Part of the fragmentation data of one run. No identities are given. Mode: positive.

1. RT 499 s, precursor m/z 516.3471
Large (>20%) at m/z 516.346.
Medium (5-20%) at m/z 237.108.
Small (<5%) at m/z 121.064 123.043 123.082 125.097 137.059 169.090 181.084 183.101 195.096 197.078 209.078 251.130 255.121 311.149 313.123 495.324.

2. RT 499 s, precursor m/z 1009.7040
Large (>20%) at m/z 1009.706.
Small (<5%) at m/z 459.174.

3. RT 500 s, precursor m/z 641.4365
Large (>20%) at m/z 641.436.
Small (<5%) at m/z 149.135 181.084 195.100 197.078 235.135 267.124 279.118 281.136 295.148 309.132 365.240 385.185 639.333 639.375 639.444.

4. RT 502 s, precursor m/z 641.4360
Large (>20%) at m/z 641.435.
Small (<5%) at m/z 123.041 137.057 181.086 197.080 237.113 253.110 329.169 335.198 351.181 351.212 353.157 639.357 639.421.

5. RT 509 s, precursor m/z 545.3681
Large (>20%) at m/z 545.367.
Small (<5%) at m/z 123.039 139.075 165.054 181.082 235.127 237.111 255.122 295.123 305.136 487.374 524.330 543.280 543.366.

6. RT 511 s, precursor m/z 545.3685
Large (>20%) at m/z 545.369.
Small (<5%) at m/z 115.075 174.992 175.151 181.088 209.083 237.112 269.140 271.116 524.340 524.856 525.346.

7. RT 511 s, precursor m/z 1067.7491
Large (>20%) at m/z 1067.747.
Small (<5%) at m/z 123.039.

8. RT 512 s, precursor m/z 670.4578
Large (>20%) at m/z 670.457.
Small (<5%) at m/z 123.044 137.057 179.067 195.099 209.076 223.096 235.133 253.106 255.128 295.151 309.172 311.145 313.159 323.151 369.192 389.259 423.242.

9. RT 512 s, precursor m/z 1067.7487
Large (>20%) at m/z 1067.749.
Small (<5%) at m/z 195.099 283.123 385.190 467.225 557.290.

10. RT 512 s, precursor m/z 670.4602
Large (>20%) at m/z 670.459.
Small (<5%) at m/z 124.086 137.059 165.052 181.085 193.081 197.081 209.082 237.110 277.142 283.125 295.155 311.153 341.168 351.180 367.176 381.190 385.193 668.357.

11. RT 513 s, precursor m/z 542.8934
Large (>20%) at m/z 123.043 123.117 137.061 139.078 157.121 179.104 181.086 193.084 196.107 197.081 209.083 223.091 251.091 281.133 295.153 307.158 311.187 524.348 524.844 525.345 540.296.

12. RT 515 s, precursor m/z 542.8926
Large (>20%) at m/z 123.044 179.069 181.082 193.085 207.100 209.082 221.118 223.096 237.112 251.126 265.109 295.153 297.134 379.186 524.350 541.305.

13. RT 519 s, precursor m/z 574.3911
Large (>20%) at m/z 574.389.
Medium (5-20%) at m/z 195.099 237.108 311.145.
Small (<5%) at m/z 123.041 137.058 153.053 163.115 181.083 193.080 197.083 255.117 267.124 271.118 285.145 329.166 349.156 367.216 369.188 571.396.

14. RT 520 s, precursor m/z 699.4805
Large (>20%) at m/z 699.478.
Medium (5-20%) at m/z 195.097 209.078 211.098 237.111 295.152 385.184.
Small (<5%) at m/z 123.042 181.083 193.080 235.058 291.221 311.146 327.142 337.163 351.183 401.168 409.178 697.371.

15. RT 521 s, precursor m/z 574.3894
Large (>20%) at m/z 574.390.
Small (<5%) at m/z 123.041 139.077 165.094 181.084 197.079 209.080 210.086 211.099 223.093 237.111 249.113 271.117 295.152 375.326 554.386.

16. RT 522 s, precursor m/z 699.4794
Large (>20%) at m/z 699.478.
Small (<5%) at m/z 117.089 123.043 131.075 163.071 181.085 195.099 207.101 209.080 211.095 223.089 237.109 237.149 242.848 323.148 381.186 385.191 697.426.

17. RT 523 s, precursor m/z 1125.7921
Large (>20%) at m/z 1125.788.
Small (<5%) at m/z 123.041.

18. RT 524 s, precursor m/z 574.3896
Large (>20%) at m/z 574.389.
Small (<5%) at m/z 123.043 137.060 157.121 163.073 195.099 197.081 223.095 237.111 295.150 311.149 553.369 553.866 554.360.

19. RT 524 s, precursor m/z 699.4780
Large (>20%) at m/z 699.478.
Small (<5%) at m/z 123.045 137.057 181.083 193.086 237.108 251.089 283.110 295.155 385.183 397.188 424.197 455.227 697.371 697.471.

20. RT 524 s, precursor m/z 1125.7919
Large (>20%) at m/z 1125.789.
Small (<5%) at m/z 181.083.

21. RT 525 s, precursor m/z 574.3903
Large (>20%) at m/z 574.390.
Small (<5%) at m/z 123.042 137.057 179.070 181.084 183.101 195.065 237.112 271.120 311.152 325.123 515.416 545.617 553.369 553.870 572.314.

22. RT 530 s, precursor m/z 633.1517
Large (>20%) at m/z 633.153.
Medium (5-20%) at m/z 123.042 139.072 181.086 195.101 197.079 209.078 235.130 237.110 269.140 293.138 299.054 309.141 329.161 355.075 357.069 369.185 631.455.
Small (<5%) at m/z 121.061 149.044 221.119 253.107 271.113 295.144 392.211 597.405 630.371 631.315 631.413.

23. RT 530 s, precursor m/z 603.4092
Large (>20%) at m/z 603.411.
Small (<5%) at m/z 123.041 123.084 137.057 138.061 146.998 181.084 183.064 197.078 209.082 221.081 237.109 251.097 255.120 297.134 329.160 341.192 353.188 600.397 601.320 601.457.

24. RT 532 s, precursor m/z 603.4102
Large (>20%) at m/z 603.411.
Small (<5%) at m/z 123.044 149.096 157.123 177.091 184.887 193.086 195.103 197.081 211.093 223.095 237.111 251.127 253.105 255.127 265.103 267.125 271.117 295.158 313.156 323.145 582.895 583.398 601.060 601.401 601.477.

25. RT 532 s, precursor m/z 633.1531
Large (>20%) at m/z 633.152.
Small (<5%) at m/z 123.042 137.058 149.049 175.115 179.072 181.084 197.080 211.098 223.062 235.132 237.109 249.111 255.122 269.136 285.010 286.011 287.008 295.148 301.068 311.145 329.092 329.156 329.244 355.068 357.070 385.180 463.226 631.376.

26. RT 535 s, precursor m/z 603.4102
Large (>20%) at m/z 603.410.
Small (<5%) at m/z 123.040 157.122 181.085 184.893 211.097 295.155 582.386 582.885 601.436.

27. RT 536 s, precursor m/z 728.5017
Large (>20%) at m/z 728.500.
Small (<5%) at m/z 123.042 137.058 193.084 237.115 251.124 253.104 267.123 281.150 293.133 295.147 305.147 309.169 314.204 323.148 346.792 353.202 363.235 369.187 383.209 385.180 397.186 401.229 425.221 447.292 481.237 588.223.

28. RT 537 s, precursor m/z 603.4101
Large (>20%) at m/z 603.409.
Small (<5%) at m/z 137.059 181.082 193.085 195.102 197.081 197.114 237.109 253.108 283.115 325.167 582.385 582.889 601.432 601.483.

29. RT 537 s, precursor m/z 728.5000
Large (>20%) at m/z 728.501.
Small (<5%) at m/z 123.040 137.053 165.053 181.088 183.061 223.096 235.132 237.106 251.128 265.102 267.119 295.157 311.147 323.147 351.175 385.184 397.178 493.221.

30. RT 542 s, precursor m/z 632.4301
Large (>20%) at m/z 632.431.
Small (<5%) at m/z 123.043 179.066 181.088 183.100 184.892 193.088 209.078 211.096 237.107 267.119 311.150 329.155 351.183 379.197 611.418.

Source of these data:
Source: Ceratotherium simum simum
Acquired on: maXis
Preparation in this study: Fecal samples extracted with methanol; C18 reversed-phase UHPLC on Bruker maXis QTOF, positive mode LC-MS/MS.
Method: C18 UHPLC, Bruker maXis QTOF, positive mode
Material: feces
Extract: methanol
Data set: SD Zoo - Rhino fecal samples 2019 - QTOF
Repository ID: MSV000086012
